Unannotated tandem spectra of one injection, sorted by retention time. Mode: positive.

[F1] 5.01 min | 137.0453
118.9909 100
109.0883 30
91.1118 6

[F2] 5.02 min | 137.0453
118.9861 100
91.0273 5

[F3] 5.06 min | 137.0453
119.0062 100
109.1205 27
91.0993 5
110.0593 3

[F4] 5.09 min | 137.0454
119.0027 100
109.0907 30
93.1026 9
91.0604 7

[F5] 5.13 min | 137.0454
119.0510 100
109.1108 29
95.1033 13
91.0699 4

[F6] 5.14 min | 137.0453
118.9726 100
109.0927 33
93.0982 12
91.0726 8

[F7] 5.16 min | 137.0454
118.9883 100
109.1223 27
91.0404 6

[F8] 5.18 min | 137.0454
119.0039 100
109.1138 27
95.1168 14
91.0445 8
81.1169 8

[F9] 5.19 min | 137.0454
118.9805 100
109.1003 31
95.1204 14
91.0752 5

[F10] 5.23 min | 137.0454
118.9620 100
109.0802 34
93.0928 14

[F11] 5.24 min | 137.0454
118.9809 100
109.1175 33
95.1115 13
93.0947 10
91.0930 8
120.1267 3

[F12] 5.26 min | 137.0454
118.9393 100
109.1037 27
95.1204 14
93.0818 12
91.0969 8

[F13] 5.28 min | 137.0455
118.9661 100
109.1039 32
95.0777 15
81.0505 10
91.0767 7

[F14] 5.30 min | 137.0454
118.9931 100
109.1017 29
95.0831 14
81.0871 7

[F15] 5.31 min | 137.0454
118.9695 100
109.0948 35
95.1335 16
91.0325 7
81.0564 7

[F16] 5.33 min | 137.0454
118.9982 100
109.1085 31
81.0740 9
93.0578 8
91.0019 7
120.0882 3

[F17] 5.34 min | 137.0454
118.9779 100
93.0756 16
95.1042 15
91.0479 7

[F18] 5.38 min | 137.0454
118.9472 100
109.1184 33
95.1237 16
91.0474 8

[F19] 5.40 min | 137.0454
118.9510 100
109.0813 38
95.0634 17
93.0515 13
91.0324 11
110.1501 4

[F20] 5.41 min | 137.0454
118.9432 100
95.1056 20
93.0711 12
81.0749 11
90.9849 8
120.1438 3

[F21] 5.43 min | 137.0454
118.9762 100
109.0778 37
95.1130 17
81.0533 10
91.0435 9
107.1041 4
110.1416 3

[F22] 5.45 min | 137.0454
118.9779 100
109.1232 39
95.1127 19
93.1002 13
81.0827 11
91.0507 8
110.1303 3

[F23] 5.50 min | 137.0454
119.0008 100
91.1197 10
93.1133 9
120.1543 4

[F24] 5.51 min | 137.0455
118.9339 100
109.0872 44
93.1147 15
91.0481 12
120.0909 4

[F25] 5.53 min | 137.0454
118.9519 100
109.0940 41
95.0662 18
93.0664 16
81.0808 12
91.1025 9

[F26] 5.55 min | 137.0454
118.9675 100
109.0633 39
93.0748 15
95.1201 13
91.0329 10

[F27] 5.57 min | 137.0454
118.9950 100
109.0895 35
95.0775 21
91.0773 11
120.0638 3

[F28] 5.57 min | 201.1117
183.1138 100
129.1024 99
111.0948 32
147.0796 6
154.9769 6
169.0187 6
158.0375 6
157.0346 4
173.0601 4
141.0786 3

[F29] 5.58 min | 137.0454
118.9865 100
109.1174 48
93.0495 17
90.9707 11
120.1396 3

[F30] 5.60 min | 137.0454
118.9929 100
109.1423 43
93.0745 10

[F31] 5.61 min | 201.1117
183.0929 100
129.0704 97
111.0854 31
147.0413 7
168.9978 7
158.0855 6
154.9843 5
173.0331 4
156.9998 4

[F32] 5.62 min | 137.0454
118.9647 100
109.0927 50
95.1152 19
90.9915 11
110.1187 4

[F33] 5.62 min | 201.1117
129.0623 100
183.0918 99
111.0785 30
147.0646 7
169.0168 7
101.1026 6
155.0261 5
158.0410 5
173.0810 4
165.1831 3
157.0226 3

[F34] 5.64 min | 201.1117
183.0979 100
129.0890 95
111.1070 30
169.0293 8
147.1048 7
158.0900 6
155.0187 5
173.1017 4
156.9953 4

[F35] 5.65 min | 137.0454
118.9944 100
109.0992 47
95.1242 19
93.0910 15
91.0741 12
120.1619 6
110.1023 5

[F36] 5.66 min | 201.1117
183.1020 100
129.0488 95
111.0951 27
147.0794 7
155.0125 6
168.9943 6
158.0210 6
101.1263 4
173.1031 4
157.0067 4

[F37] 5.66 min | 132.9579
88.9771 100
114.9925 25
105.0629 24
88.0280 15
90.0452 12
91.0823 8
101.0476 8
116.0720 3
114.1559 3

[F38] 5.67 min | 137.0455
118.9800 100
109.1114 44
81.1049 13
91.0094 12
120.1292 3
110.1451 3

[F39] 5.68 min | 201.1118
183.0881 100
129.0935 98
111.0922 27
147.0994 9
169.0215 8
155.0163 6
158.0799 5
173.0805 5
157.0149 4

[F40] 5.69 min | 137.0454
118.9834 100
95.1008 21
90.9932 14
81.0231 11
110.1191 5

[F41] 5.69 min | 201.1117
183.0999 100
129.1236 97
111.1045 28
147.1073 8
169.0392 7
158.1086 6
155.0224 5
101.1327 4
173.1564 4
157.0110 3

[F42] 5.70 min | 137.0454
119.0043 100
109.0910 43
95.0914 23
93.0358 13
120.1289 4
107.0549 4

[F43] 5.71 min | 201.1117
183.1279 100
129.0922 92
111.1105 28
169.0404 7
147.0957 7
155.0632 5
157.0117 4
158.0637 4
173.0971 3
101.1388 3

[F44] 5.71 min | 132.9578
88.9520 100
86.1040 62
87.0889 48
114.9685 27
105.0628 20
90.0497 12
101.0201 10
97.0503 7
91.0252 6
116.0602 4
73.0909 3

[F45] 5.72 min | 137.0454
119.0122 100
109.0951 56
95.1341 26
93.0437 17
91.0160 14
81.0966 14

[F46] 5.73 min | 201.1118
129.0917 100
183.1282 99
111.0987 29
169.0157 7
147.0687 6
158.1362 5
154.9844 5
173.1082 5
157.0262 3

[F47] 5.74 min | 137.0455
118.9908 100
109.0797 46
81.0764 13
93.0926 13
91.0680 9
107.0195 3
108.0213 3

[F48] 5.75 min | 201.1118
183.1099 100
129.0943 98
111.0967 27
147.0315 7
169.0141 6
155.0337 5
158.1066 5
156.9957 4
101.1205 4
173.1671 4

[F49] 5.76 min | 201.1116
183.0944 100
129.0992 93
111.1038 24
169.0076 7
147.1217 7
158.0690 5
154.9790 4
173.0964 4
157.0788 4
101.1257 3

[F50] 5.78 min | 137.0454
119.0192 100
91.0575 11
120.0336 4

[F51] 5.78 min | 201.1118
129.0763 100
183.1160 99
111.1054 30
169.0340 7
147.0719 7
154.9713 5
101.1106 5
158.0284 5
173.0952 5
156.9709 4

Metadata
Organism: Homo sapiens
Mass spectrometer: LTQ Orbitrap Velos (Thermo Scientific)
Material: maternal plasma
Title: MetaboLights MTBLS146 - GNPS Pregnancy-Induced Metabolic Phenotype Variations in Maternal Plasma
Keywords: Homo sapiens
